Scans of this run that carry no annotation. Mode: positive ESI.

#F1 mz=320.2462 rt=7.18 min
ProductMz, relative abundance
83.084, 100
135.116, 100
163.145, 81
123.115, 64
265.254, 61
121.102, 60
81.069, 49
107.048, 47
139.110, 47
125.095, 45
191.176, 45
195.171, 44
273.133, 43
69.069, 37
211.099, 37
231.084, 37
306.275, 33
97.066, 32
153.125, 32
97.099, 32
243.127, 30
93.068, 29
167.143, 29
279.160, 29
111.112, 27
261.141, 27
99.075, 27
95.083, 27

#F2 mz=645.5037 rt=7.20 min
ProductMz, relative abundance
345.236, 100
346.240, 22
346.268, 16
361.224, 4

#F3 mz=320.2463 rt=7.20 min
ProductMz, relative abundance
123.081, 100
97.064, 91
83.085, 86
107.084, 78
67.055, 58
137.131, 57
121.101, 57
107.051, 53
71.084, 52
110.974, 51
273.140, 50
237.147, 48
237.117, 43

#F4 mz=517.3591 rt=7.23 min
ProductMz, relative abundance
339.219, 100
484.359, 65
357.235, 65
515.365, 43
345.235, 42
397.178, 39
317.011, 38
499.337, 38

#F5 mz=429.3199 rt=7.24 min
ProductMz, relative abundance
429.317, 100
339.221, 44
357.231, 36
165.089, 26
321.212, 19
166.093, 18
120.079, 16
340.226, 13
358.234, 12
151.073, 9
123.078, 8
335.187, 7
136.920, 7
317.184, 7
119.081, 6
322.215, 5
71.050, 5

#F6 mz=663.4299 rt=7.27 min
ProductMz, relative abundance
663.430, 100
283.270, 4
262.182, 4
345.235, 4
470.705, 4
260.853, 3
589.011, 3
661.911, 3
580.283, 3

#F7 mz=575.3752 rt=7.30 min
ProductMz, relative abundance
575.376, 100
477.311, 13
496.320, 7
181.082, 7
451.239, 6
573.411, 5

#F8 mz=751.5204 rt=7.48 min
ProductMz, relative abundance
751.515, 100
590.424, 15
608.423, 6
591.427, 5
713.490, 3
610.442, 3
393.229, 3
330.907, 2

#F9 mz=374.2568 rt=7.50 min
ProductMz, relative abundance
337.204, 100
131.000, 83
149.010, 45
319.194, 38
197.120, 34
206.123, 30
263.235, 24
112.028, 22
243.142, 20
338.208, 19
223.048, 17
374.257, 17
167.021, 16
81.069, 15
355.214, 13
95.084, 12
109.100, 11
245.225, 10
121.033, 9
264.237, 8
161.129, 7
175.146, 7
337.274, 6
123.115, 5
112.989, 5
153.129, 5
133.100, 5
150.013, 4
121.100, 4
163.145, 4

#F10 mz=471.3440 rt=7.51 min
ProductMz, relative abundance
471.344, 100
321.276, 10
172.980, 7
319.197, 6
123.040, 5
173.064, 5

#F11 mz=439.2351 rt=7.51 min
ProductMz, relative abundance
337.205, 100
319.193, 55
338.208, 25
355.212, 13
320.198, 7
165.090, 5
356.219, 4

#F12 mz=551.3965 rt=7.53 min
ProductMz, relative abundance
374.257, 100
374.759, 48
243.142, 29
375.260, 13
206.124, 10
197.119, 8
337.202, 5
131.001, 4

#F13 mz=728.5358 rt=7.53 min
ProductMz, relative abundance
377.265, 100
374.257, 67
374.759, 37
378.270, 15
375.259, 9

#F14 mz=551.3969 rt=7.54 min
ProductMz, relative abundance
374.257, 100
374.759, 54
243.143, 26
375.262, 20
206.124, 15
197.117, 11
337.205, 8
393.233, 5
319.195, 5

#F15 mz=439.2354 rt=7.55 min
ProductMz, relative abundance
337.204, 100
319.193, 49
338.208, 23
355.216, 14
320.200, 6
356.214, 6

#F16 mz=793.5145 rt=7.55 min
ProductMz, relative abundance
337.204, 100
393.232, 92
439.236, 63
319.196, 51
394.231, 35
355.213, 16
377.266, 12
440.240, 12
338.203, 11
437.197, 8
356.214, 7
320.198, 7
395.237, 6
443.242, 6
165.090, 6
411.244, 6
435.232, 5
655.449, 5
357.280, 5
501.339, 5
355.254, 4
318.937, 4
790.390, 4
82.944, 4
80.947, 4
317.686, 4

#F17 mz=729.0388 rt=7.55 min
ProductMz, relative abundance
377.265, 100
374.258, 49
374.759, 18
378.268, 12
375.258, 5

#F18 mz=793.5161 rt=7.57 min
ProductMz, relative abundance
393.230, 100
337.204, 88
439.237, 71
319.195, 33
394.235, 29
355.213, 19
338.207, 18
440.237, 16
377.265, 16
437.195, 9
80.945, 6
320.194, 6
436.238, 6
378.265, 6
655.472, 5

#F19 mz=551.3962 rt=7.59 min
ProductMz, relative abundance
374.257, 100
374.759, 47
375.260, 10
243.141, 7
197.119, 6
337.203, 6
206.124, 6

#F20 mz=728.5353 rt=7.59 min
ProductMz, relative abundance
377.266, 100
374.258, 46
374.759, 20
378.270, 15
375.260, 6
551.396, 5
551.898, 4

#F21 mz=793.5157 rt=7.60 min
ProductMz, relative abundance
393.231, 100
337.204, 86
439.237, 62
319.194, 32
394.234, 26
377.266, 21
80.947, 14
440.241, 14
338.205, 13
355.216, 13
82.943, 10
320.196, 7
435.226, 6
437.218, 6
437.196, 5
356.216, 4
395.240, 4

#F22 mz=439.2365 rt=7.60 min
ProductMz, relative abundance
337.206, 100
319.194, 60
338.210, 22
320.196, 17
355.219, 13

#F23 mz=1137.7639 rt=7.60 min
ProductMz, relative abundance
429.208, 100
783.489, 41
393.230, 36
431.205, 27
784.486, 23
430.214, 18
785.484, 16
432.210, 8
747.515, 8
655.462, 6
786.489, 6

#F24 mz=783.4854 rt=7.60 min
ProductMz, relative abundance
393.231, 100
337.204, 75
429.206, 32
319.193, 19
394.230, 18
338.206, 12
355.218, 9
395.235, 8
393.733, 8
377.266, 7
431.204, 7
80.947, 6
320.194, 5
430.207, 5
226.956, 5
374.268, 4

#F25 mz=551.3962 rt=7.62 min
ProductMz, relative abundance
374.257, 100
374.759, 46
375.259, 11
243.142, 6
337.205, 6
206.124, 5
197.119, 5

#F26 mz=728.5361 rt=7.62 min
ProductMz, relative abundance
377.266, 100
374.257, 47
374.759, 25
378.269, 16
375.260, 7
551.398, 4

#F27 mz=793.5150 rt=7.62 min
ProductMz, relative abundance
393.231, 100
337.205, 70
439.235, 49
319.193, 28
394.234, 27
377.265, 15
355.215, 14
80.946, 11
338.206, 10
440.244, 10
378.266, 7
437.194, 6
82.944, 6
320.197, 4
435.228, 4

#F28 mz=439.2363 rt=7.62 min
ProductMz, relative abundance
337.204, 100
319.194, 55
338.208, 24
320.195, 11
356.219, 6
355.214, 6

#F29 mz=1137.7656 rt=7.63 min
ProductMz, relative abundance
429.208, 100
783.487, 40
393.233, 31
430.210, 25
784.488, 24
431.207, 23
785.486, 14
786.490, 10
747.514, 7
432.210, 6
655.459, 5
394.234, 4

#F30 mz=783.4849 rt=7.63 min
ProductMz, relative abundance
393.230, 100
337.204, 57
429.203, 27
319.194, 23
394.232, 14
393.738, 10
338.209, 9
320.196, 8
431.200, 8
430.210, 8
377.265, 6
435.230, 5
355.216, 5
339.215, 5

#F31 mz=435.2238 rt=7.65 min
ProductMz, relative abundance
337.205, 100
319.191, 40
355.214, 11
80.949, 6
338.219, 5

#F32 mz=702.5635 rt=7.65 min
ProductMz, relative abundance
348.286, 100
377.265, 65
349.289, 26
699.429, 17
378.270, 10
346.241, 7
229.155, 7
700.427, 7
379.284, 5

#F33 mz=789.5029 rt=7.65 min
ProductMz, relative abundance
337.203, 100
393.231, 95
319.194, 46
439.238, 33
377.271, 33
394.236, 30
80.946, 29
437.191, 19
355.213, 19
338.211, 18
440.241, 16
435.223, 16
378.269, 11
787.470, 10
432.209, 9
395.238, 6
82.942, 6
320.197, 6
393.734, 6
431.210, 6
356.214, 5
247.082, 4

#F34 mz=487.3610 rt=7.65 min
ProductMz, relative abundance
487.360, 100
337.206, 20
319.190, 14
485.358, 9
319.107, 9
377.159, 9
331.172, 7
355.213, 7
338.204, 7
393.229, 6
376.808, 5
323.205, 5

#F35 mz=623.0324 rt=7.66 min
ProductMz, relative abundance
623.033, 100
540.007, 81
477.991, 34
558.017, 27
475.997, 20
337.202, 19
393.969, 14
455.991, 11
415.967, 10
541.012, 10
245.115, 10
620.398, 8
319.195, 8
413.974, 7
619.399, 6
353.953, 6
331.952, 6
351.960, 5
393.235, 5
338.208, 5
478.985, 4
602.015, 4
620.441, 4
416.961, 4

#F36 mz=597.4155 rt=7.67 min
ProductMz, relative abundance
357.278, 100
358.283, 31
339.265, 12
340.274, 8
215.180, 8
275.200, 8
249.183, 8
123.113, 7
147.116, 7
159.115, 7
359.283, 6
135.114, 6
558.026, 6
149.130, 6
358.215, 5
81.071, 5
393.235, 5
177.129, 5
481.188, 5
205.119, 5
189.162, 4
161.134, 4
301.218, 4

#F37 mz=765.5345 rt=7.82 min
ProductMz, relative abundance
765.535, 100
492.852, 6
222.084, 5
237.104, 4

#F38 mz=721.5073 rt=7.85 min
ProductMz, relative abundance
721.508, 100
538.245, 8
311.279, 4

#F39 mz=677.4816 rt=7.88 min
ProductMz, relative abundance
677.482, 100

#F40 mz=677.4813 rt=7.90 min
ProductMz, relative abundance
677.482, 100
336.930, 7
373.214, 6
312.300, 5

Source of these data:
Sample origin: Homo sapiens
Acquired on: maXis
Preparation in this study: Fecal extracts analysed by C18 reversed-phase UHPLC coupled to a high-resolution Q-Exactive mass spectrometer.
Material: feces
Clinical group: ulcerative colitis
Project: IBD Severity Part 2 Human Samples
